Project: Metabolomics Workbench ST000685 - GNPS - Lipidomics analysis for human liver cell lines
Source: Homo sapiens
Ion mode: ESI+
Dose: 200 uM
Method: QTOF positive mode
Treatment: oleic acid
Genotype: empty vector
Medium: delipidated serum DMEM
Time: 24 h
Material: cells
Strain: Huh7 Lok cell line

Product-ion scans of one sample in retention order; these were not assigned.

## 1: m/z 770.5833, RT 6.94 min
<x>629.5393 628.5369 627.5327 342.3077 341.3027</x>
<ab>100 19 13 6 5</ab>

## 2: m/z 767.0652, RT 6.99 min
<x>724.4995 627.5349 626.5258 625.5188 604.5383 603.5354 339.2912 308.2970 265.2527 164.0076</x>
<ab>27 27 52 13 11 100 11 10 11 10</ab>

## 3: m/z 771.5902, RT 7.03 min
<x>630.5487 629.5429 628.5373</x>
<ab>100 14 13</ab>

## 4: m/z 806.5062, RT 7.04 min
<x>806.5042 763.4602 747.4916 665.5496 184.0725</x>
<ab>19 7 5 100 7</ab>

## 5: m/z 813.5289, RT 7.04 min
<x>811.0009 185.0748 184.0723 124.9994</x>
<ab>14 42 100 6</ab>

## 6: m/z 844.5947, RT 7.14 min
<x>844.5891 786.6003 703.5657 659.5971 184.0720</x>
<ab>100 5 42 44 3</ab>

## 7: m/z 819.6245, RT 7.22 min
<x>819.6259 800.6047 776.5161 762.5955 761.5867 760.5800 760.5500 759.5255 732.5587 679.5646 678.5457 677.5470 656.5674 636.5583 634.6092 634.5853 633.5911 630.5579 629.5469 528.3449 504.3360 493.3478 492.3499 339.3074 186.0775 185.0769 184.0732 164.0042</x>
<ab>100 3 8 2 18 3 15 3 10 20 18 4 4 6 3 20 3 8 4 2 2 2 4 2 4 3 39 2</ab>

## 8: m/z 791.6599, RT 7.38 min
<x>789.0772 187.0801 186.0775 185.0761 184.0732</x>
<ab>5 4 32 45 100</ab>

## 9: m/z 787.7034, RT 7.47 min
<x>185.0752 184.0727</x>
<ab>5 100</ab>

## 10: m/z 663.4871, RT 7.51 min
<x>663.4946 661.3149 607.3909 551.3286 526.8962 495.2653 493.6967 439.2018 383.1379 351.2272</x>
<ab>100 6 72 50 7 71 5 19 6 3</ab>

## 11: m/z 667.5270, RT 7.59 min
<x>667.5233 649.6255 649.5181 611.4028 610.3962 607.3914 555.3411 554.3380 551.3276 499.2771 498.2742 497.2683 495.2637 439.2018 383.1431 339.2885 311.2349 293.2240</x>
<ab>100 3 3 11 3 49 8 6 18 4 6 3 25 6 2 6 4 2</ab>

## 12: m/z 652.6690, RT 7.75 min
<x>652.6685 634.6401 565.5638 311.2939 281.2940 88.1130</x>
<ab>100 6 10 2 1 20</ab>
